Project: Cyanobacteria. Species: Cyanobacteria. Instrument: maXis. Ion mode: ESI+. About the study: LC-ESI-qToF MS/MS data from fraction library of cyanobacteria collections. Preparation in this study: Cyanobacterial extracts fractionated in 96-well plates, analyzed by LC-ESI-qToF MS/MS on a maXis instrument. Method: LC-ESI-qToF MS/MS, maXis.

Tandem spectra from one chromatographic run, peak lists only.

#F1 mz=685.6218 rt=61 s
```
683.643:10%
683.433:100%
617.789:10%
548.948:9%
509.603:10%
469.937:13%
431.919:9%
430.956:9%
430.921:10%
426.901:10%
362.936:21%
334.953:12%
309.258:9%
288.935:12%
278.884:10%
270.312:13%
270.272:10%
267.997:9%
262.921:10%
226.949:30%
215.961:13%
150.128:11%
```

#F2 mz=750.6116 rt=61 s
```
713.386:17%
712.388:35%
711.844:8%
711.594:7%
711.381:55%
710.489:10%
710.383:38%
709.378:100%
708.850:7%
695.341:9%
694.339:6%
686.437:6%
615.215:7%
600.645:9%
575.489:7%
568.655:7%
442.310:10%
418.849:10%
337.094:8%
333.116:8%
311.252:7%
243.084:6%
```

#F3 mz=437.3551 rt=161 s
```
435.211:67%
435.158:83%
434.055:75%
418.185:67%
414.418:67%
395.038:79%
375.863:75%
366.978:76%
360.917:62%
351.163:57%
344.129:73%
335.988:91%
319.118:56%
316.908:59%
280.894:65%
276.970:62%
255.114:73%
240.057:67%
239.120:100%
230.958:59%
160.925:57%
134.979:68%
```

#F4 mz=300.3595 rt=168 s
```
298.246:72%
283.162:83%
282.701:72%
281.188:100%
280.238:80%
276.077:85%
265.174:83%
263.124:72%
257.973:70%
257.121:75%
238.979:73%
236.162:72%
223.939:72%
223.101:86%
209.144:72%
179.155:79%
173.150:77%
172.099:76%
160.070:75%
148.118:86%
138.087:76%
93.997:75%
```

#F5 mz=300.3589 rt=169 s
```
286.178:52%
282.200:55%
267.093:54%
259.169:50%
250.722:50%
244.952:50%
244.221:52%
241.248:50%
240.987:100%
235.174:69%
224.126:61%
219.099:66%
211.149:53%
194.155:52%
171.131:66%
162.972:51%
161.041:58%
160.123:56%
150.096:50%
140.142:93%
133.106:54%
105.066:49%
```

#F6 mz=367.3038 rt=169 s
```
365.225:31%
365.194:100%
357.316:28%
344.100:21%
329.127:21%
311.157:22%
303.129:20%
293.198:20%
286.255:27%
245.083:26%
229.102:20%
224.128:24%
215.119:28%
214.985:21%
211.137:21%
204.102:24%
178.086:23%
163.062:24%
143.070:20%
136.065:20%
132.978:23%
105.068:22%
```

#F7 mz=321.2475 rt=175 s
```
319.238:79%
319.199:100%
319.128:65%
305.195:43%
298.974:38%
289.192:45%
288.090:36%
275.110:36%
262.186:39%
258.110:36%
251.202:35%
251.167:36%
249.192:38%
240.987:86%
221.114:36%
199.084:57%
164.976:43%
162.974:65%
147.115:37%
144.867:43%
120.084:70%
105.069:69%
```

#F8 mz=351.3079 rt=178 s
```
349.194:100%
349.157:29%
349.112:20%
331.180:28%
326.987:20%
321.206:18%
309.119:22%
293.080:20%
289.182:18%
284.119:18%
268.203:18%
242.069:18%
231.140:21%
216.096:19%
208.090:19%
204.105:18%
182.089:19%
166.085:22%
155.109:22%
150.057:22%
127.073:18%
95.932:18%
```

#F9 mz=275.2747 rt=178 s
```
260.167:37%
258.194:38%
237.104:38%
212.093:37%
202.078:42%
201.109:43%
197.082:42%
196.092:38%
192.065:36%
188.118:43%
180.065:37%
168.928:44%
161.139:43%
160.076:37%
158.058:50%
157.103:48%
151.149:38%
148.094:36%
140.955:37%
135.109:38%
109.065:77%
105.069:100%
```

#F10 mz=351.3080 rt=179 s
```
351.308:27%
349.197:100%
349.117:28%
348.732:34%
331.199:26%
328.666:28%
321.092:31%
287.143:26%
281.109:27%
275.090:30%
274.177:26%
262.071:27%
254.150:33%
245.092:34%
230.887:26%
180.076:33%
165.092:44%
155.092:31%
151.115:26%
143.123:27%
121.078:26%
105.073:47%
```

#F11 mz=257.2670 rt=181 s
```
253.064:47%
237.102:43%
236.211:42%
213.167:48%
211.081:39%
210.145:47%
199.137:41%
193.088:50%
185.153:52%
183.133:42%
178.944:61%
175.108:41%
157.090:42%
156.042:46%
145.098:47%
145.017:46%
131.086:40%
130.067:40%
107.074:45%
106.071:41%
105.071:100%
97.098:45%
```

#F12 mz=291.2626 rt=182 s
```
289.213:25%
289.134:50%
277.131:27%
275.196:90%
274.220:27%
273.219:45%
267.075:26%
244.024:27%
243.083:31%
231.171:27%
230.044:26%
207.133:24%
192.149:28%
187.126:27%
184.134:25%
178.090:26%
160.133:100%
152.943:25%
144.115:28%
114.138:25%
105.069:47%
103.054:29%
```

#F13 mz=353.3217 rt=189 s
```
351.704:26%
351.289:33%
351.214:100%
345.673:25%
316.185:21%
308.233:19%
291.680:19%
284.131:22%
268.127:19%
251.090:19%
242.079:24%
237.167:18%
226.093:18%
223.115:20%
220.938:18%
218.167:22%
213.037:24%
192.168:21%
190.050:20%
181.085:19%
142.071:18%
94.063:19%
```

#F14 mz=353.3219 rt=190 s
```
351.298:29%
351.215:100%
351.175:29%
346.152:18%
341.172:22%
323.176:18%
311.933:20%
306.691:18%
294.088:23%
278.133:18%
220.135:21%
210.140:26%
204.064:18%
182.051:20%
175.143:18%
169.108:19%
148.935:21%
125.061:24%
119.085:21%
117.071:27%
108.059:24%
106.068:18%
```

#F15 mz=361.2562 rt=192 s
```
359.268:52%
359.168:100%
345.240:67%
345.190:51%
333.128:53%
328.200:54%
319.019:59%
318.174:57%
315.104:96%
303.016:57%
301.187:59%
296.098:51%
293.001:57%
252.926:54%
242.195:59%
228.079:54%
224.082:66%
218.112:63%
207.134:52%
180.981:51%
155.102:50%
105.070:62%
```

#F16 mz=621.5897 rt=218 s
```
334.204:18%
333.201:100%
316.194:8%
315.191:49%
```

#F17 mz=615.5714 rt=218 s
```
613.234:20%
599.401:16%
598.411:33%
597.401:33%
569.248:15%
346.204:15%
345.193:33%
333.199:37%
331.187:12%
329.192:16%
328.189:39%
327.184:89%
325.205:18%
315.189:25%
312.222:14%
311.218:15%
310.180:17%
309.172:100%
291.159:14%
257.137:14%
250.143:13%
164.093:13%
```

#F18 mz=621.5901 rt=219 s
```
334.204:16%
333.201:100%
316.193:9%
315.191:48%
```

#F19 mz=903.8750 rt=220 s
```
621.428:7%
619.410:4%
617.419:8%
616.417:32%
615.415:100%
598.405:11%
597.403:37%
581.401:3%
580.396:14%
579.393:42%
561.383:4%
363.206:6%
345.195:9%
333.200:9%
329.187:3%
328.185:9%
327.184:29%
315.189:6%
310.176:6%
309.173:27%
```

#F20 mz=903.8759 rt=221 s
```
621.430:7%
619.403:4%
617.419:8%
616.418:31%
615.415:100%
601.428:4%
599.409:3%
598.407:15%
597.404:39%
581.400:4%
580.396:18%
579.393:35%
561.380:6%
363.204:7%
346.200:5%
345.195:11%
333.201:12%
329.187:3%
328.190:4%
327.183:26%
310.177:5%
309.173:22%
```

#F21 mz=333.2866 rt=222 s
```
331.211:50%
316.193:33%
315.191:100%
301.099:34%
298.185:31%
289.149:37%
259.120:31%
253.215:37%
241.120:35%
231.122:30%
231.101:36%
225.769:31%
218.198:30%
217.200:35%
213.167:50%
212.966:30%
189.049:31%
177.130:33%
155.095:39%
128.115:32%
109.102:36%
105.071:33%
```

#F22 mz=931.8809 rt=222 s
```
645.423:7%
644.415:33%
643.413:100%
640.379:4%
626.402:6%
625.403:13%
608.394:4%
607.387:13%
373.193:3%
355.180:4%
353.152:5%
335.205:4%
334.204:13%
333.202:68%
315.189:30%
```

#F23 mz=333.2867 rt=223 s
```
331.105:26%
316.198:30%
315.188:100%
299.148:27%
294.216:28%
291.152:24%
279.228:25%
226.227:27%
225.223:29%
223.123:28%
223.096:34%
214.092:24%
208.215:31%
206.097:28%
205.042:24%
156.106:25%
151.095:51%
149.096:25%
147.115:32%
145.126:30%
121.099:29%
109.105:40%
```

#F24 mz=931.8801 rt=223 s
```
645.417:9%
644.414:33%
643.414:96%
641.381:4%
640.378:6%
639.402:5%
626.400:11%
625.397:17%
608.405:6%
607.396:10%
602.379:5%
600.383:5%
540.252:4%
373.195:5%
356.189:4%
355.184:8%
335.209:4%
334.202:16%
333.201:100%
333.165:4%
318.197:4%
315.191:46%
```

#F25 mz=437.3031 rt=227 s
```
430.247:22%
418.232:21%
411.137:26%
402.776:26%
394.231:21%
380.150:23%
379.148:42%
374.084:24%
371.196:44%
363.221:25%
355.221:21%
335.223:27%
309.979:22%
308.205:26%
307.078:25%
287.050:28%
239.165:100%
219.003:29%
160.006:25%
156.084:21%
137.133:22%
130.132:27%
```

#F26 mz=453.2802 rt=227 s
```
451.287:4%
240.164:17%
239.161:100%
```

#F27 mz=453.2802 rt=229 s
```
450.999:5%
427.199:6%
420.807:5%
413.051:5%
409.183:5%
405.203:6%
379.154:5%
369.151:5%
359.067:5%
324.225:6%
311.069:5%
303.848:5%
293.167:5%
287.175:5%
240.167:13%
239.212:7%
239.162:100%
237.142:6%
192.074:7%
174.127:5%
174.022:6%
172.200:4%
```

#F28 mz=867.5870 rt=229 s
```
803.761:3%
713.236:4%
701.814:4%
669.107:4%
649.048:4%
614.725:4%
515.962:4%
459.123:3%
456.179:11%
455.166:24%
454.172:29%
453.166:100%
451.071:4%
437.199:6%
425.112:4%
411.149:3%
390.182:4%
381.027:5%
370.923:4%
322.057:3%
275.178:4%
136.075:3%
```

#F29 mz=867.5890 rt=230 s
```
456.170:3%
455.168:13%
454.169:29%
453.167:100%
437.192:6%
```

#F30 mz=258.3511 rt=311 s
```
256.295:44%
256.268:94%
240.268:100%
238.218:41%
234.072:45%
220.019:55%
216.825:48%
204.129:47%
191.903:55%
189.090:54%
179.175:53%
170.928:39%
168.143:51%
131.104:44%
125.061:64%
119.088:45%
117.090:54%
```
